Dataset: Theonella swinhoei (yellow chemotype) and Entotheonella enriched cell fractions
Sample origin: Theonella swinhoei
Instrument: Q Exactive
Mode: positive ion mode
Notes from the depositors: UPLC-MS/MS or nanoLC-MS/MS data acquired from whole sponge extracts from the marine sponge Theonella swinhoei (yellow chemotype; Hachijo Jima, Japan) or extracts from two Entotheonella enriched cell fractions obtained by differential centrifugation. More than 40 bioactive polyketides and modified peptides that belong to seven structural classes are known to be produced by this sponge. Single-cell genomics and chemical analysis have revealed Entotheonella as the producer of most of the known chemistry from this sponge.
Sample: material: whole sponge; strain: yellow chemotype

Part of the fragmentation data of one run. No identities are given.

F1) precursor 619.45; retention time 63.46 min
above 25% of base peak: 233.1744 175.1329 157.1224. below 25%: 563.3770 506.3402 505.3331 448.2953 447.2906 425.3106 389.2483 367.2677 309.2271 291.2161 234.1775 229.1404 227.2001 215.1640 176.1359 173.1171 159.1381 149.0235 133.0862.

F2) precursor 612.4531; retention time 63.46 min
above 25% of base peak: 355.0698 299.0614 285.0096 233.1744 227.2004 175.1329 157.1223. below 25%: 592.6021 579.5336 447.2935 357.0675 356.0708 339.2883 327.2892 326.3413 325.2732 313.2729 287.0074 286.0093 284.2947 239.0947 149.0234.

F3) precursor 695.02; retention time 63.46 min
above 25% of base peak: 692.6160 233.1747 175.1329 157.1224 149.0232. below 25%: 679.4557 563.3762 447.2930 425.3106 367.2683 309.2264 291.2156 251.1852 234.1785 227.2005 215.1649 176.1362 173.1175 167.0336 159.1379 158.1254 157.0863.

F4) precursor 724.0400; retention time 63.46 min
above 25% of base peak: 706.5038 705.5004 580.3636 579.3603 454.2217 453.2187 327.0777 233.1745 175.1329 157.1223. below 25%: 707.5082 679.4553 621.4163 581.3608 505.3342 495.2654 447.2929 328.0815 227.2004 184.0736 176.1362 159.1380.

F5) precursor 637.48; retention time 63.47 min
above 25% of base peak: 233.1746 175.1329 157.1223 149.0233. below 25%: 621.4165 563.3776 505.3340 447.2939 389.2505 367.2698 331.2077 309.2254 291.2158 264.2680 251.1847 234.1778 231.1592 227.2006 176.1360 173.1175 171.1018 159.1381.

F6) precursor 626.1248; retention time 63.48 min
above 25% of base peak: 233.1742 227.2004 175.1329 157.1223 149.0233. below 25%: 621.4149 591.5346 563.3752 447.2929 367.2677 327.2883 309.2261 291.2152 283.2622 251.1860 176.1364 173.1170 167.0337 159.1382 158.1262 150.0269 133.0861.

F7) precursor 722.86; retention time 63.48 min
above 25% of base peak: 706.5042 705.5002 580.3633 579.3600 454.2218 453.2186 327.0779 233.1747 184.0733 175.1329 157.1224. below 25%: 707.5074 581.3669 505.3324 495.2649 482.4190 447.2915 328.0821 291.2134 227.2005 159.1380 149.0235.

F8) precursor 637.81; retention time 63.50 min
above 25% of base peak: 233.1746 175.1329 157.1223 149.0234. below 25%: 621.4188 620.5978 563.3754 505.3337 447.2921 389.2509 367.2678 309.2272 291.2165 264.2680 251.1855 234.1779 215.1637 176.1364 173.1178 171.1015 159.1380 133.0860.

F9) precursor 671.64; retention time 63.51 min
above 25% of base peak: 314.3049 296.2944 278.2838. below 25%: 653.6264 652.6221 635.6140 634.6135 341.3034 315.3081 297.2976 284.2952 282.2783 280.2708 279.2896 279.2622 268.2984 266.2834 233.1747 227.1996 175.1329 157.1221 149.0232.

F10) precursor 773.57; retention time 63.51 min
above 25% of base peak: 383.2023 233.1747 184.0732 175.1329. below 25%: 737.5060 621.4196 563.3801 505.3326 447.2919 414.2683 413.2660 360.0280 359.0289 355.0677 300.0616 299.0605 291.2155 285.0088 225.0422 223.0634 176.1358 173.1169.

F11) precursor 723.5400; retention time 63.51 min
above 25% of base peak: 706.5031 705.5006 580.3629 579.3599 454.2220 453.2185 327.0778 233.1747 175.1329 157.1223. below 25%: 721.6769 707.5046 679.4609 581.3660 505.3341 495.2665 482.4203 447.2916 328.0807 291.2135 227.2010 184.0735.

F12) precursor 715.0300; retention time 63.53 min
above 25% of base peak: 233.1747 175.1329 157.1224 149.0234. below 25%: 679.4586 621.4179 563.3759 505.3354 447.2945 367.2685 309.2275 299.0613 291.2163 251.1851 251.1067 234.1781 227.2004 225.0907 225.0426 176.1364 173.1174 159.1381.

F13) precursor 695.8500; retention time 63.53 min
above 25% of base peak: 693.5685 233.1746 175.1329 157.1223 149.0233. below 25%: 679.4592 621.4211 563.3768 505.3352 447.2924 389.2507 367.2692 309.2265 291.2166 278.2846 251.1850 227.2005 215.1641 176.1366 171.1380 159.1382 157.0863.

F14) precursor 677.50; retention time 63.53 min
above 25% of base peak: 233.1747 175.1329 157.1224. below 25%: 621.4227 565.2938 563.3768 505.3333 447.2920 389.2497 367.2688 309.2277 291.2126 278.2840 251.1855 247.2052 234.1782 227.2003 176.1362 173.1175 159.1380 158.1256 149.0233.

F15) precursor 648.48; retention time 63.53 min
above 25% of base peak: 274.2525 257.2263 233.1744 175.1330 173.1324 159.1168 157.1223 145.1012. below 25%: 356.3512 292.2634 275.2611 258.2296 245.2260 231.2104 229.1949 227.2003 201.1638 187.1481 161.1325 149.0233 147.1167 135.1169.

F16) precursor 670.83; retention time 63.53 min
above 25% of base peak: 314.3052 296.2946 278.2840. below 25%: 653.6277 652.6242 635.6168 634.6133 616.6029 332.3155 315.3084 313.2730 297.2980 284.2944 282.2791 280.2693 279.2897 279.2676 266.2841 264.2680 227.2005 175.1331 149.0236.

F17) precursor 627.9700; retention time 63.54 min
above 25% of base peak: 233.1742 227.2006 175.1329. below 25%: 621.4203 563.3769 505.3343 447.2910 367.2689 359.0302 355.0681 341.3059 313.2758 309.2281 295.2424 291.2166 285.2196 285.0094 251.1851 234.1779 228.2032 176.1362 173.1180.

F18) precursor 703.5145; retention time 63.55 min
above 25% of base peak: 579.3597 453.2185 327.0776 175.1328. below 25%: 679.4626 621.4219 563.3745 505.3340 454.2205 447.2912 389.2514 355.0703 313.3291 312.3257 291.2166 233.1748 227.2004 184.0735 176.1363 159.1377 157.1222 149.0233.

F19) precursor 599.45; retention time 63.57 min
above 25% of base peak: 327.2890 233.1744 175.1329 157.1224 149.0233. below 25%: 563.3792 505.3329 447.2917 413.2657 389.2495 367.2684 328.2918 325.2729 313.2739 309.2269 299.0613 291.2160 251.1859 176.1363 173.1173 167.0340 159.1382.

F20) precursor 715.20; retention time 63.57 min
above 25% of base peak: 233.1746 227.2004 175.1329 157.1223 149.0233. below 25%: 679.4581 621.4138 563.3754 447.2929 389.2492 367.2690 309.2265 299.0612 291.2156 251.1848 251.1067 234.1781 225.0907 187.0748 176.1364 173.1176 159.1377.

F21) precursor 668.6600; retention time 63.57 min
above 25% of base peak: 314.3050 296.2944 278.2839. below 25%: 652.6242 651.6473 650.6445 634.6130 632.6327 359.0288 354.3720 332.3158 315.3078 300.2893 297.2982 284.2950 282.2788 279.2661 266.2837 264.2683 233.1746 175.1329 157.1223.

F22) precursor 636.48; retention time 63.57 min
above 25% of base peak: 233.1743 175.1328 157.1223. below 25%: 634.6135 620.5962 367.2694 349.2573 309.2269 294.2784 291.2132 280.2630 264.2682 252.2680 251.1849 234.1780 227.2003 176.1366 171.1013 159.1380 158.1257 149.0231 133.0861.

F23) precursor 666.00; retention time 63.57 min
above 25% of base peak: 496.2686 495.2657 439.2028 233.1744 175.1329 157.1223. below 25%: 621.4185 563.3747 552.3316 551.3283 505.3351 497.2733 447.2937 440.2065 383.1402 359.0282 296.2939 278.2842 227.2001 176.1361 159.1378 149.0235.

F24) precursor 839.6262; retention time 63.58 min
above 25% of base peak: 227.2005 175.1329 157.1223 117.0913. below 25%: 795.5430 737.5045 679.4575 621.4202 563.3791 505.3330 447.2930 389.2512 359.0284 355.0707 299.0610 233.1743 184.0734 176.1362 159.1381 149.0234 133.0858 118.0946.

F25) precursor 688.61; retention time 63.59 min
above 25% of base peak: 342.3079 341.3046 313.2733 233.1747 175.1329 157.1223 149.0233. below 25%: 672.6502 671.6432 643.6095 579.5344 563.3757 389.2498 353.3158 325.2849 314.2767 291.2155 267.2682 239.2366 176.1362 159.1379 150.0267.

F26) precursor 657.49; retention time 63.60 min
above 25% of base peak: 233.1746 175.1329 157.1223. below 25%: 621.4199 564.3800 563.3770 505.3349 447.2937 425.3109 389.2487 367.2686 309.2250 291.2168 251.1841 227.1999 215.1643 176.1364 173.1174 159.1375 158.1259 157.1015 149.0233.

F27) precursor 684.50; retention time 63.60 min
above 25% of base peak: 359.0279 233.1746 175.1329 157.1224 149.0234. below 25%: 679.4600 505.3322 497.2717 496.2678 460.3640 446.3841 360.0288 355.0691 309.2270 299.0611 296.2947 291.2161 285.0092 225.0423 176.1366 167.0338 159.1379.

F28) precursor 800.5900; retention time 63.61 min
above 25% of base peak: 167.0339. below 25%: 279.1584 233.1745 225.0433 184.0733 175.1330 168.0369.

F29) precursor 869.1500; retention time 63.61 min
above 25% of base peak: 593.2758 533.2542 233.1745 184.0733 175.1330 157.1224 149.0234. below 25%: 795.5481 737.5012 679.4620 621.4166 594.2771 592.2698 563.3764 534.2608 505.3344 447.2917 299.0603 255.2321 227.2004 159.1380 133.0861.

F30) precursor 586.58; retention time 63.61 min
above 25% of base peak: 314.2768 313.2734 175.1329. below 25%: 551.5007 447.2906 389.2504 327.2886 299.2583 257.2480 239.2362 233.1746 228.2042 227.2005 176.1360 159.1380 157.1223 149.0233 137.1325 123.1170.

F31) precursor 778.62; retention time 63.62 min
above 25% of base peak: 299.0615 285.0092 233.1747 227.2005 225.0429 184.0735 175.1330 167.0341. below 25%: 737.5044 679.4649 621.4214 563.3726 505.3360 500.0252 447.2911 442.0352 359.0293 355.0691 300.0614 291.2164 255.2321 223.0636.

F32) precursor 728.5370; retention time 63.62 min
above 25% of base peak: 233.1747 175.1330 157.1223. below 25%: 675.4555 621.4153 563.3760 505.3358 447.2924 359.0283 355.0710 340.3572 299.0613 291.2160 285.0102 251.1856 234.1779 225.0426 197.0809 184.0734 176.1365 167.0340 159.1379.

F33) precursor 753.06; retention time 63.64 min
above 25% of base peak: 360.0284 359.0280 355.0696 300.0625 299.0613 286.0093 285.0092 233.1745 227.2004 225.0428 175.1328 157.1223. below 25%: 679.4612 361.0261 357.0677 356.0704 301.0595 287.0068 268.9774 239.0947 223.0632 167.0556.

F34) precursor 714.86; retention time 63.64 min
above 25% of base peak: 233.1747 227.2003 175.1329 157.1223. below 25%: 679.4601 621.4172 563.3764 505.3328 367.2681 309.2274 299.0620 291.2165 251.1855 251.1064 234.1776 225.0911 225.0431 187.0755 176.1362 173.1175 159.1379 149.0234.

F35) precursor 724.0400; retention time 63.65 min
above 25% of base peak: 706.5036 705.4999 580.3630 579.3596 454.2220 453.2188 327.0778 175.1329. below 25%: 707.5064 679.4595 621.4172 581.3653 563.3780 505.3343 495.2661 447.2917 389.2495 328.0807 312.3252 233.1746 184.0727 157.1223.

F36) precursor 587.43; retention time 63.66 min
above 25% of base peak: 313.2734 175.1329. below 25%: 563.3753 551.5259 505.3334 447.2925 413.2659 327.2888 315.2807 314.2768 299.2581 257.2469 239.2364 233.1746 228.2034 227.2002 176.1364 159.1380 157.1222 149.0232 123.1172.

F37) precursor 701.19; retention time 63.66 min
above 25% of base peak: 312.3258 233.1746 175.1329 157.1224 149.0234. below 25%: 699.4763 679.4597 621.4190 563.3755 505.3343 447.2929 389.2493 367.2689 359.0282 355.0695 299.0620 291.2160 251.1847 234.1783 227.2004 176.1364 159.1379.

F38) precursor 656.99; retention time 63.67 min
above 25% of base peak: 233.1747 175.1329 157.1223. below 25%: 621.4172 563.3758 505.3338 447.2924 389.2526 367.2681 349.2576 309.2274 300.2885 291.2160 282.2797 251.1854 234.1774 227.2003 215.1638 176.1365 173.1175 159.1380 149.0232.

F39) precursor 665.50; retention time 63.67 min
above 25% of base peak: 496.2689 495.2657 439.2030 175.1329. below 25%: 621.4198 563.3766 552.3313 551.3290 505.3340 497.2723 447.2920 440.2063 383.1406 361.2725 359.0276 291.2157 256.2631 233.1747 227.2002 176.1366 159.1378 157.1224.

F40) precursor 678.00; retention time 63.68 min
above 25% of base peak: 551.3287 495.2661 233.1747 175.1328 157.1223. below 25%: 621.4261 607.3910 563.3788 505.3343 447.2936 439.2018 389.2506 309.2272 291.2169 278.2841 251.1846 234.1779 227.2007 176.1363 173.1172 159.1378 149.0233.

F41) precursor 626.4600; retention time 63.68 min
above 25% of base peak: 233.1745 227.2003 175.1329 157.1223 149.0233. below 25%: 621.4164 593.5500 563.3744 505.3308 447.2914 367.2686 355.0682 325.2724 309.2257 291.2158 251.1850 234.1781 176.1358 167.0337 159.1380 158.1254 150.0269.

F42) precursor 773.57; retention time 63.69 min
above 25% of base peak: 383.2040 299.0613 233.1745 184.0734 175.1329. below 25%: 737.5011 679.4599 621.4175 563.3760 505.3346 447.2930 413.2656 389.2509 359.0282 355.0691 301.0583 300.0618 291.2171 285.0096 225.0427 223.0629 176.1366.

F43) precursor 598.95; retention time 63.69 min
above 25% of base peak: 327.2886 233.1748 175.1329 157.1223. below 25%: 563.3770 505.3350 447.2934 389.2498 367.2681 325.2734 313.2726 309.2269 301.0595 299.0604 291.2163 255.2313 251.1845 176.1364 159.1379 158.1253 149.0233 133.0861.

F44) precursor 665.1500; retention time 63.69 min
above 25% of base peak: 496.2692 495.2657 439.2032 175.1329. below 25%: 563.3781 552.3326 551.3268 497.2711 447.2915 440.2065 383.1395 361.2733 359.0280 291.2170 285.0083 256.2632 233.1745 227.2006 176.1362 159.1379 157.1224 149.0234.

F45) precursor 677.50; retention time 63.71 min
above 25% of base peak: 233.1748 175.1330 157.1225. below 25%: 660.6301 621.4335 565.2909 563.3771 505.3331 495.2111 447.2921 389.2496 367.2686 309.2268 291.2172 278.2843 251.1839 247.2051 227.2006 176.1365 173.1173 159.1380 149.0234.

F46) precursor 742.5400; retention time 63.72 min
above 25% of base peak: 359.0278 299.0614 233.1747 197.0808 184.0733 175.1329 157.1223. below 25%: 413.2660 361.0258 360.0289 355.0694 344.9753 301.0591 300.0619 291.2162 285.0093 239.0949 227.2003 225.0426 176.1362 167.0556 159.1381.

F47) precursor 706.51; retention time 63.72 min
above 25% of base peak: 580.3630 579.3597 454.2220 453.2187 327.0778. below 25%: 706.5036 581.3674 495.2671 455.2253 353.3159 329.0848 328.0810 233.1745 227.2005 184.0735 175.1329 159.1380 157.1223 149.0235.

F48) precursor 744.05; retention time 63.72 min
above 25% of base peak: 359.0278 355.0703 299.0616 285.0093 233.1746 197.0808 184.0733 175.1329 157.1222. below 25%: 737.5018 689.4656 679.4600 505.3329 447.2921 413.2660 360.0287 344.9763 301.0591 300.0611 227.1999 225.0436 167.0556.

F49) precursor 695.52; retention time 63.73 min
above 25% of base peak: 233.1746 175.1330 157.1224 149.0233. below 25%: 693.5508 679.4603 621.4205 563.3764 505.3358 447.2928 389.2500 367.2677 331.2102 309.2259 291.2160 284.2945 268.0991 234.1776 227.2005 176.1366 159.1379 157.0862.

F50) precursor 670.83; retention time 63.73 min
above 25% of base peak: 314.3051 296.2945 282.2788 278.2839 264.2684. below 25%: 653.6286 652.6255 651.6486 650.6436 635.6179 634.6126 354.3729 341.3048 315.3085 300.2893 297.2981 283.2828 279.2891 279.2673 266.2835 227.2004 175.1328.

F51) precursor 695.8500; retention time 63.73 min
above 25% of base peak: 233.1746 175.1329 157.1223 149.0234. below 25%: 693.5529 679.4590 621.4200 563.3767 505.3341 447.2926 389.2503 367.2691 309.2260 296.2950 291.2167 284.2946 278.2838 234.1780 227.2003 176.1364 159.1382 157.0862.

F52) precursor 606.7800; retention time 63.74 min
above 25% of base peak: 233.1747 175.1330 157.1224. below 25%: 563.3745 505.3323 447.2901 425.3103 367.2681 309.2264 291.2162 265.9613 251.1853 234.1777 227.1999 217.1046 176.1370 173.1174 171.1380 159.1380 149.0233 135.1169 133.0859.

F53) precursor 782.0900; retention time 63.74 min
above 25% of base peak: 433.1830 413.2657 393.2971 271.0782 233.1744 175.1329. below 25%: 737.4997 679.4605 621.4211 563.3760 505.3340 447.2910 434.1864 415.1754 394.3004 301.1410 299.0614 294.1612 270.0707 255.2318 239.1070 227.2001.

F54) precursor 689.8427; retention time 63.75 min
above 25% of base peak: 341.3045 313.2732 233.1744 227.2003 175.1328 157.1223. below 25%: 679.4596 621.4152 579.5360 563.3763 505.3345 447.2917 413.2664 342.3079 314.2765 291.2158 255.2320 234.1780 193.1586 176.1362 159.1380 149.0233.

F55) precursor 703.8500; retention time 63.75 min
above 25% of base peak: 579.3594 453.2184 327.0776. below 25%: 679.4620 621.4166 580.3629 563.3752 505.3333 495.2639 454.2204 447.2916 353.3158 313.3297 312.3255 233.1749 175.1329 157.1222 149.0233.

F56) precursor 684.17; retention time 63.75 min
above 25% of base peak: 496.2688 314.3047 296.2945 278.2839 233.1746 175.1329 157.1223 149.0234. below 25%: 679.4609 666.6400 648.6274 552.3314 505.3353 497.2718 446.3841 359.0276 355.0689 297.2974 291.2158 279.2636 176.1365 159.1381.

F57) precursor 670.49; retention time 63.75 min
above 25% of base peak: 314.3050 297.2980 296.2944 282.2787 278.2840 175.1328. below 25%: 652.6267 651.6473 650.6449 634.6131 354.3726 332.3160 315.3087 300.2896 283.2828 279.2895 279.2675 266.2837 264.2684 233.1744 227.2004 149.0233.

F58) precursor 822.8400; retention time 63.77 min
above 25% of base peak: 413.2661 384.3914 383.3881. below 25%: 414.2700 412.4235 411.4189 385.3935 363.3610 345.3525 301.1403 299.2948 257.2473 255.2322 243.2321 233.1745 227.2003 205.1949 195.1745 191.1795 181.1584 177.1636 175.1329.

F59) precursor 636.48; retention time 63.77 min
above 25% of base peak: 620.5977 233.1746 175.1329 157.1223. below 25%: 367.2698 326.3414 309.2267 294.2789 291.2153 280.2625 271.0785 264.2691 262.2537 251.1850 234.1771 231.1589 227.2001 215.1639 176.1364 159.1377 149.0233 133.0858.

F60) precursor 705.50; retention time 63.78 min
above 25% of base peak: 580.3631 579.3598 454.2218 453.2186 327.0778. below 25%: 705.5010 581.3683 505.3325 495.2657 455.2267 353.3166 328.0813 325.2841 233.1747 184.0733 175.1329 157.1224 149.0234.
